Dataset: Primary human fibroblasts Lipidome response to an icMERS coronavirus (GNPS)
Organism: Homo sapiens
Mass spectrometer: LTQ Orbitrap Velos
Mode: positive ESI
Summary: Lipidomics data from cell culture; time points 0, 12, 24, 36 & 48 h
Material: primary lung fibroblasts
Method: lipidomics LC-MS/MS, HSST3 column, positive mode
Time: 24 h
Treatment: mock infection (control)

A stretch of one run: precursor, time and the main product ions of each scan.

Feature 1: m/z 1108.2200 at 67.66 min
<peaks>
552.852: 18
553.797: 67
554.748: 100
555.721: 67
556.720: 18
</peaks>

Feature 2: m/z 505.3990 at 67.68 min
<peaks>
123.145: 3
193.175: 4
237.183: 3
253.191: 3
281.018: 3
283.156: 6
375.362: 4
417.449: 5
431.054: 3
447.498: 8
459.542: 5
463.673: 3
469.521: 6
473.487: 6
476.716: 5
487.544: 100
488.683: 8
496.383: 3
</peaks>

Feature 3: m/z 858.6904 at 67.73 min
<peaks>
717.839: 100
840.028: 2
841.000: 7
</peaks>

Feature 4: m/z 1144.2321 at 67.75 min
<peaks>
518.504: 10
534.521: 11
539.571: 14
540.473: 9
542.524: 11
552.743: 25
553.655: 13
561.614: 9
568.556: 15
592.730: 79
593.742: 81
759.754: 35
760.824: 57
1085.210: 13
1109.314: 8
1113.027: 52
1127.078: 100
1128.048: 23
</peaks>

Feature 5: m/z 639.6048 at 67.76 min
<peaks>
145.054: 6
173.097: 35
201.154: 100
219.094: 11
261.209: 8
583.693: 6
603.851: 7
604.863: 8
620.884: 33
621.785: 81
622.756: 30
</peaks>

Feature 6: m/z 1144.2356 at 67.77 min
<peaks>
532.488: 16
533.532: 5
539.459: 10
541.627: 9
552.795: 44
561.617: 7
592.751: 100
661.708: 9
759.836: 54
891.814: 7
911.948: 5
1023.986: 5
1084.239: 15
1086.358: 5
1110.250: 7
1112.211: 28
1126.186: 60
1144.220: 94
</peaks>

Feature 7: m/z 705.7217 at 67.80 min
<peaks>
184.019: 10
398.369: 7
421.494: 4
574.689: 19
579.491: 12
631.828: 4
645.761: 8
646.819: 4
647.797: 8
649.769: 3
659.789: 4
669.769: 10
671.006: 4
673.886: 8
676.870: 3
686.813: 27
687.829: 100
688.805: 13
</peaks>

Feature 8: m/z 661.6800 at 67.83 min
<peaks>
264.280: 3
366.413: 3
393.441: 3
577.783: 4
585.635: 3
587.722: 3
591.730: 3
601.725: 5
602.804: 3
603.740: 8
605.744: 8
615.778: 3
619.824: 4
625.788: 17
629.760: 4
642.903: 18
643.802: 100
644.749: 6
</peaks>

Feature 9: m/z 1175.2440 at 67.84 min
<peaks>
323.396: 5
552.732: 15
553.713: 17
570.522: 2
571.567: 4
572.620: 3
622.761: 91
623.768: 100
1157.210: 7
</peaks>

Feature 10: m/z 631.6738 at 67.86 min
<peaks>
151.143: 4
193.178: 4
280.318: 3
491.682: 3
505.656: 4
518.775: 5
519.662: 5
571.626: 4
573.789: 7
575.694: 4
586.832: 3
595.739: 5
599.731: 9
601.898: 3
603.826: 3
612.759: 6
613.742: 100
614.728: 12
</peaks>

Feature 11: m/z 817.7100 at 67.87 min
<peaks>
184.010: 100
184.985: 15
517.712: 7
522.529: 9
545.572: 10
546.637: 21
548.592: 9
549.608: 10
550.665: 19
561.768: 13
572.659: 14
676.742: 8
757.908: 10
759.830: 8
782.843: 10
798.948: 15
799.888: 74
800.808: 72
</peaks>

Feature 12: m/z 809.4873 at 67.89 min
<peaks>
95.086: 5
97.101: 3
109.101: 4
111.117: 3
123.116: 3
146.982: 7
184.073: 100
185.076: 10
340.003: 7
483.300: 3
552.607: 3
626.584: 12
750.581: 3
791.790: 2
</peaks>

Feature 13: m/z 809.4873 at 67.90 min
<peaks>
184.097: 13
340.009: 15
435.496: 100
539.415: 5
552.823: 3
626.677: 6
697.780: 3
711.949: 4
735.807: 4
749.598: 16
750.682: 48
751.753: 8
752.890: 4
753.941: 9
773.949: 3
790.943: 24
791.865: 49
792.590: 25
</peaks>

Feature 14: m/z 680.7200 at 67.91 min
<peaks>
356.436: 30
590.774: 6
594.802: 5
595.813: 19
596.750: 7
605.759: 5
608.768: 5
624.711: 10
627.823: 7
644.883: 12
645.853: 21
661.955: 22
662.843: 100
663.807: 57
</peaks>

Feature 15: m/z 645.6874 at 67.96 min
<peaks>
165.141: 4
379.459: 4
407.487: 4
477.575: 5
505.734: 4
519.657: 6
547.685: 5
561.718: 7
571.736: 4
585.614: 6
587.684: 13
589.683: 4
603.810: 7
609.733: 7
617.775: 4
626.841: 10
627.792: 100
628.788: 17
</peaks>

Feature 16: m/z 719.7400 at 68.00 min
<peaks>
184.048: 7
577.711: 5
578.622: 43
644.822: 5
645.741: 6
659.729: 13
660.801: 11
661.776: 8
662.730: 19
663.773: 16
673.781: 6
683.847: 12
684.846: 5
687.794: 10
691.985: 5
700.852: 38
701.842: 100
702.859: 20
</peaks>

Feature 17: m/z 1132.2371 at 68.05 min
<peaks>
296.331: 6
300.326: 10
524.575: 2
552.607: 95
553.609: 15
554.613: 8
578.622: 7
579.626: 17
580.638: 100
608.665: 2
</peaks>

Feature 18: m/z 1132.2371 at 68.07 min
<peaks>
552.714: 71
553.697: 12
554.732: 6
578.818: 7
579.753: 14
580.712: 100
581.658: 3
608.839: 4
1114.162: 3
</peaks>

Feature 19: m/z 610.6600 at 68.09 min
<peaks>
149.044: 14
171.112: 10
221.084: 24
239.094: 18
281.050: 12
285.009: 31
296.331: 10
297.334: 15
299.061: 23
300.325: 37
301.329: 40
353.397: 13
355.069: 100
356.389: 19
357.392: 30
400.983: 10
415.037: 11
591.661: 13
</peaks>

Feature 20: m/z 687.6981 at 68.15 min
<peaks>
449.501: 7
463.541: 6
519.692: 8
533.624: 8
547.644: 8
554.746: 21
555.729: 40
556.721: 18
561.687: 8
585.684: 6
589.696: 7
603.809: 9
627.753: 10
629.766: 12
631.736: 6
651.795: 10
668.856: 14
669.821: 100
</peaks>

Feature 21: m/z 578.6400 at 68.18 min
<peaks>
200.201: 100
560.615: 86
</peaks>

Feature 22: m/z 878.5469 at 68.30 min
<peaks>
184.023: 22
554.334: 8
577.701: 8
595.574: 18
596.706: 14
597.622: 39
598.580: 21
599.571: 13
600.761: 9
605.834: 11
645.841: 12
737.767: 13
818.975: 15
819.806: 16
822.911: 14
859.972: 64
860.954: 100
862.025: 9
</peaks>

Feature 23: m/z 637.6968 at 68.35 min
<peaks>
259.155: 32
366.407: 6
367.325: 7
544.800: 6
562.726: 5
567.791: 6
573.766: 6
577.667: 6
579.652: 11
581.401: 30
590.946: 7
591.757: 79
592.560: 6
602.776: 9
609.859: 14
618.989: 25
619.775: 100
620.717: 62
</peaks>

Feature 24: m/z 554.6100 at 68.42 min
<peaks>
535.871: 100
536.873: 5
</peaks>

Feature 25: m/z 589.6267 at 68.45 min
<peaks>
123.121: 4
137.062: 4
151.165: 12
193.236: 8
267.231: 4
323.358: 6
337.344: 6
349.391: 3
365.451: 8
393.437: 13
491.710: 9
505.615: 11
519.702: 10
531.465: 4
533.674: 8
545.756: 3
571.667: 100
572.657: 14
</peaks>

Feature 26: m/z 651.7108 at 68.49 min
<peaks>
295.349: 6
324.350: 12
327.367: 7
328.397: 4
352.399: 7
590.940: 4
591.674: 8
593.658: 10
595.739: 7
598.736: 4
605.739: 7
616.782: 6
619.765: 7
621.819: 5
623.830: 5
632.986: 31
633.784: 100
634.772: 46
</peaks>

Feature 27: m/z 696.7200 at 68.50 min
<peaks>
191.115: 4
311.315: 6
412.453: 10
565.717: 8
578.849: 10
579.760: 26
624.770: 9
631.927: 5
638.778: 24
639.754: 14
640.757: 5
643.834: 6
652.713: 6
660.838: 7
661.807: 10
677.861: 9
678.848: 100
679.754: 30
</peaks>

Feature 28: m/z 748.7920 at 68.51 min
<peaks>
184.028: 34
364.294: 31
385.286: 10
605.712: 3
606.743: 3
607.676: 13
686.820: 3
688.700: 8
690.855: 5
692.780: 5
693.870: 3
712.861: 7
713.870: 4
714.802: 7
716.910: 4
718.897: 3
730.846: 100
731.839: 32
</peaks>

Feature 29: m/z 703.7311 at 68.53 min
<peaks>
184.090: 7
324.404: 4
393.441: 5
579.549: 4
631.813: 5
632.821: 3
644.846: 8
646.795: 9
648.717: 3
668.160: 4
668.891: 9
669.744: 7
671.817: 3
672.857: 7
676.880: 4
685.858: 12
686.843: 100
687.784: 38
</peaks>

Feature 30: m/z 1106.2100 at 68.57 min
<peaks>
296.330: 4
297.335: 2
552.607: 49
553.610: 100
554.614: 50
</peaks>

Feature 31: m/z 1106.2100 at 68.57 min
<peaks>
552.756: 51
553.749: 100
554.716: 51
555.359: 3
</peaks>

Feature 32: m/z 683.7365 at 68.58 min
<peaks>
132.138: 18
133.142: 3
552.607: 20
553.611: 100
</peaks>

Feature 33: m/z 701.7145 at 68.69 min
<peaks>
309.280: 8
323.318: 7
351.375: 8
365.373: 8
379.407: 7
393.402: 8
421.463: 7
435.474: 8
449.490: 7
491.546: 7
533.552: 6
643.772: 9
645.824: 7
655.840: 7
665.857: 9
682.943: 13
683.809: 100
684.671: 7
</peaks>

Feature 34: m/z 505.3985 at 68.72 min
<peaks>
193.227: 3
267.326: 6
281.211: 12
283.105: 5
309.375: 3
323.342: 4
337.420: 3
375.430: 3
407.500: 3
413.316: 3
429.412: 4
445.425: 6
449.466: 5
461.525: 3
476.926: 3
486.497: 5
487.532: 100
488.466: 10
</peaks>

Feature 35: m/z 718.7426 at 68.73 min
<peaks>
184.127: 4
490.682: 3
577.645: 38
645.834: 3
658.887: 4
659.740: 3
660.781: 8
661.856: 5
662.801: 8
672.929: 3
682.833: 3
683.903: 12
685.936: 8
686.850: 13
688.859: 3
699.913: 13
700.879: 56
701.822: 100
</peaks>

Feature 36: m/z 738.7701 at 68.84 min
<peaks>
378.372: 14
597.558: 7
607.065: 13
607.778: 30
613.704: 6
650.882: 7
673.830: 14
678.803: 8
680.761: 39
681.863: 16
682.876: 24
685.845: 7
702.762: 6
703.855: 19
720.023: 10
720.840: 100
721.780: 37
723.854: 7
</peaks>

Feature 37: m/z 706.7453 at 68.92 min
<peaks>
184.048: 6
324.394: 4
382.406: 4
436.488: 3
622.878: 3
632.839: 6
646.789: 3
647.871: 3
648.844: 4
653.811: 13
671.003: 7
671.866: 100
672.786: 4
673.832: 4
674.803: 4
687.907: 12
688.882: 39
689.843: 36
</peaks>

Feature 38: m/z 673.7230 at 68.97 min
<peaks>
151.169: 5
379.400: 4
491.732: 4
533.697: 3
547.762: 4
555.713: 5
556.702: 3
561.833: 4
589.721: 4
613.744: 8
615.726: 8
617.784: 4
627.832: 3
637.727: 6
641.817: 7
654.936: 20
655.826: 100
656.881: 12
</peaks>

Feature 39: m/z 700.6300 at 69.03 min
<peaks>
518.755: 8
553.744: 13
554.781: 19
555.715: 10
567.860: 18
568.799: 53
569.796: 22
572.747: 10
640.784: 7
641.852: 9
642.763: 17
643.824: 11
665.833: 9
670.912: 10
671.932: 10
681.849: 59
682.850: 100
683.746: 95
</peaks>

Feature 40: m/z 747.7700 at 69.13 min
<peaks>
184.061: 17
491.669: 4
519.790: 4
605.760: 5
606.669: 53
649.637: 4
673.849: 3
687.307: 5
687.928: 8
688.773: 4
689.908: 5
691.853: 6
711.862: 10
714.950: 3
715.918: 10
728.954: 12
729.891: 100
730.854: 14
</peaks>

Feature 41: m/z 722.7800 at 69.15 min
<peaks>
217.193: 5
625.746: 4
646.866: 4
647.822: 8
650.820: 10
659.749: 4
661.780: 5
662.849: 15
663.814: 9
664.789: 6
666.890: 5
667.808: 6
669.966: 14
686.995: 7
687.887: 47
703.898: 22
704.974: 77
705.858: 100
</peaks>

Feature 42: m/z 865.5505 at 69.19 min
<peaks>
340.009: 10
473.571: 59
491.537: 100
552.703: 5
609.665: 2
805.832: 4
806.817: 13
807.909: 3
808.835: 2
809.848: 4
833.872: 2
846.969: 11
847.982: 20
848.716: 12
</peaks>

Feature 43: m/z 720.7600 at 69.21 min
<peaks>
184.029: 7
269.252: 4
283.225: 5
325.284: 4
367.352: 5
395.424: 5
423.512: 4
437.454: 4
493.469: 5
579.617: 6
660.750: 4
662.768: 8
667.868: 4
685.845: 31
688.883: 4
701.832: 12
702.859: 57
703.793: 100
</peaks>

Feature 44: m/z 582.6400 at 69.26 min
<peaks>
352.654: 2
353.778: 3
563.964: 48
564.836: 2
582.645: 100
</peaks>

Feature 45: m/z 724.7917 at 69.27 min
<peaks>
364.285: 6
592.752: 2
593.794: 3
688.902: 13
689.853: 17
706.030: 8
706.890: 100
707.820: 8
</peaks>

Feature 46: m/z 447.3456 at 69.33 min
<peaks>
85.109: 12
99.077: 10
141.058: 57
149.001: 5
289.121: 100
307.221: 28
429.482: 5
431.127: 8
</peaks>

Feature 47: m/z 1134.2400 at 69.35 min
<peaks>
268.300: 6
296.331: 25
297.334: 17
298.337: 4
324.362: 6
325.366: 6
352.393: 4
353.397: 3
534.592: 3
535.599: 5
552.607: 49
553.611: 93
554.614: 45
563.630: 5
564.632: 3
580.639: 47
581.642: 100
582.645: 51
</peaks>

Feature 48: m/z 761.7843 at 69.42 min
<peaks>
184.027: 100
184.995: 17
505.331: 5
506.195: 5
591.703: 6
648.779: 6
687.856: 4
701.812: 9
702.965: 5
703.896: 5
705.816: 8
715.803: 6
725.846: 10
726.919: 6
729.887: 5
742.844: 11
743.854: 95
744.731: 15
</peaks>

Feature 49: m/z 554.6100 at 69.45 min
<peaks>
296.331: 23
297.335: 32
298.338: 4
300.326: 3
301.330: 3
535.601: 16
536.604: 5
554.615: 100
</peaks>

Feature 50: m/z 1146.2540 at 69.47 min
<peaks>
254.284: 4
268.299: 4
282.316: 3
296.330: 10
310.347: 3
324.362: 10
352.393: 8
548.611: 5
562.628: 6
566.623: 100
580.638: 99
</peaks>

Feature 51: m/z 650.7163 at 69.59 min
<peaks>
139.105: 2
153.102: 3
295.300: 20
300.329: 4
310.364: 15
323.375: 23
324.336: 2
328.362: 5
351.312: 2
356.430: 8
370.409: 2
398.409: 4
632.218: 6
632.952: 29
633.787: 100
</peaks>

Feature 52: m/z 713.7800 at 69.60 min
<peaks>
132.138: 17
133.142: 6
580.640: 6
581.642: 39
582.646: 100
</peaks>

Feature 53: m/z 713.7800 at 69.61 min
<peaks>
580.820: 17
581.817: 97
582.781: 100
583.485: 5
694.829: 4
695.894: 9
</peaks>

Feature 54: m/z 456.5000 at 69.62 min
<peaks>
94.010: 5
167.884: 7
183.191: 6
297.330: 10
300.326: 27
301.329: 100
302.332: 87
311.356: 7
329.360: 11
340.384: 13
440.269: 6
</peaks>

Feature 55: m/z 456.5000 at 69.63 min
<peaks>
145.166: 3
307.141: 6
313.327: 6
331.268: 6
335.083: 4
357.392: 6
360.291: 4
367.886: 6
382.365: 4
383.441: 7
386.696: 10
398.315: 12
399.668: 5
409.363: 8
414.391: 5
420.499: 5
438.429: 100
439.411: 23
</peaks>

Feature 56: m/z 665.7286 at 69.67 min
<peaks>
171.101: 18
227.180: 18
245.256: 16
301.288: 6
553.454: 10
594.827: 6
595.784: 5
605.501: 6
607.625: 7
608.570: 23
609.504: 100
619.783: 7
629.870: 4
630.684: 18
633.742: 4
647.145: 15
647.831: 32
648.764: 47
</peaks>

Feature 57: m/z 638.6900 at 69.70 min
<peaks>
282.353: 6
283.299: 8
550.779: 10
577.754: 5
578.669: 12
580.581: 9
582.487: 15
592.816: 15
602.672: 5
619.949: 37
620.806: 100
621.762: 26
</peaks>

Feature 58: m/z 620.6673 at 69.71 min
<peaks>
296.330: 46
298.349: 6
309.308: 6
310.328: 21
324.368: 16
326.361: 6
335.337: 6
338.385: 16
352.359: 100
354.378: 9
562.598: 8
576.702: 21
584.715: 7
585.747: 6
590.834: 10
592.693: 13
602.675: 57
603.676: 36
</peaks>

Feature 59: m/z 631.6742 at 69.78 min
<peaks>
151.198: 6
281.306: 4
351.424: 9
391.479: 4
421.519: 12
477.698: 11
491.660: 9
505.739: 12
519.634: 13
529.741: 5
533.796: 8
547.686: 12
561.697: 10
573.637: 5
575.852: 5
602.870: 4
613.754: 100
614.740: 10
</peaks>

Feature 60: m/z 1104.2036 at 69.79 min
<peaks>
268.298: 2
296.330: 6
524.575: 93
552.607: 72
580.638: 100
</peaks>

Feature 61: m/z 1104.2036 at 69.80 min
<peaks>
524.692: 78
552.741: 65
580.770: 100
1104.207: 6
</peaks>

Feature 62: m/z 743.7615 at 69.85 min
<peaks>
281.287: 5
337.406: 5
351.400: 7
365.407: 6
393.479: 7
407.489: 6
435.522: 5
449.451: 6
491.564: 6
519.610: 6
533.641: 5
685.839: 7
687.832: 6
697.996: 6
707.894: 9
724.952: 6
725.905: 100
726.886: 6
</peaks>

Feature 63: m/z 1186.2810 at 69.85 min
<peaks>
268.299: 3
294.315: 8
296.331: 10
324.362: 7
350.379: 3
352.393: 10
562.628: 8
580.639: 95
588.643: 8
606.653: 100
</peaks>

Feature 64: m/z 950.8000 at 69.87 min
<peaks>
311.303: 3
580.813: 65
581.814: 25
601.676: 3
602.817: 6
603.753: 45
604.696: 100
605.676: 63
627.708: 6
628.674: 6
629.672: 6
649.720: 6
650.676: 16
651.678: 18
916.053: 5
932.382: 9
933.070: 30
933.975: 70
</peaks>

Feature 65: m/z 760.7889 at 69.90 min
<peaks>
184.057: 100
280.878: 4
283.076: 2
431.138: 3
503.221: 2
504.409: 5
505.248: 7
688.995: 2
700.828: 5
702.920: 4
704.884: 5
724.888: 4
725.928: 6
728.049: 4
728.965: 12
732.957: 2
742.840: 56
743.862: 45
</peaks>

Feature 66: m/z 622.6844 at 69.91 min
<peaks>
267.293: 12
282.351: 13
298.330: 6
300.340: 72
323.361: 15
338.417: 20
352.392: 3
354.439: 11
356.434: 100
357.185: 3
384.444: 2
426.504: 4
534.709: 2
562.561: 3
590.854: 3
592.845: 5
604.729: 31
605.762: 13
</peaks>

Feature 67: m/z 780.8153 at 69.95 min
<peaks>
389.464: 12
392.414: 30
420.428: 9
639.717: 18
715.932: 10
718.004: 8
720.716: 6
721.607: 14
722.801: 16
723.904: 11
724.884: 18
727.901: 7
736.933: 7
745.010: 8
745.873: 30
762.029: 22
762.886: 100
763.834: 32
</peaks>

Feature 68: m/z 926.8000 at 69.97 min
<peaks>
576.648: 5
577.663: 11
578.626: 21
579.629: 22
603.690: 4
604.682: 5
605.683: 4
625.614: 6
626.650: 16
627.642: 16
652.681: 11
653.665: 14
654.690: 4
655.640: 4
891.931: 7
908.275: 9
909.009: 29
909.915: 100
</peaks>

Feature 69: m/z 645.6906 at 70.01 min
<peaks>
165.151: 7
295.346: 7
309.357: 8
337.413: 7
393.461: 14
463.555: 14
491.735: 15
505.615: 19
519.621: 15
533.664: 13
547.701: 15
561.731: 17
575.736: 13
587.564: 8
589.781: 16
626.970: 11
627.793: 100
628.680: 9
</peaks>

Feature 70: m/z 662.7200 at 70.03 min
<peaks>
284.325: 6
338.366: 9
340.404: 7
350.415: 7
564.696: 19
604.802: 7
626.794: 5
627.771: 15
643.739: 11
644.828: 96
645.819: 100
</peaks>

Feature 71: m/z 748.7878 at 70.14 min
<peaks>
95.086: 2
97.102: 2
109.101: 3
123.117: 3
184.073: 100
185.077: 2
674.752: 3
730.779: 3
</peaks>

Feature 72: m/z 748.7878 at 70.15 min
<peaks>
184.066: 6
364.353: 7
385.328: 3
607.756: 3
674.932: 5
695.885: 10
713.871: 100
714.825: 2
730.790: 25
731.909: 29
</peaks>

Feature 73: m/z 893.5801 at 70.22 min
<peaks>
340.026: 9
501.583: 75
519.609: 100
580.870: 7
819.978: 2
833.624: 5
837.927: 2
858.070: 3
874.996: 12
875.961: 26
876.768: 14
</peaks>

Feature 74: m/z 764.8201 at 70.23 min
<peaks>
184.126: 4
217.224: 3
378.386: 3
579.755: 4
623.683: 13
633.782: 2
689.142: 3
689.915: 6
692.941: 5
704.634: 3
706.859: 4
708.897: 5
709.895: 4
711.868: 9
729.042: 4
729.930: 31
746.897: 100
747.921: 80
</peaks>
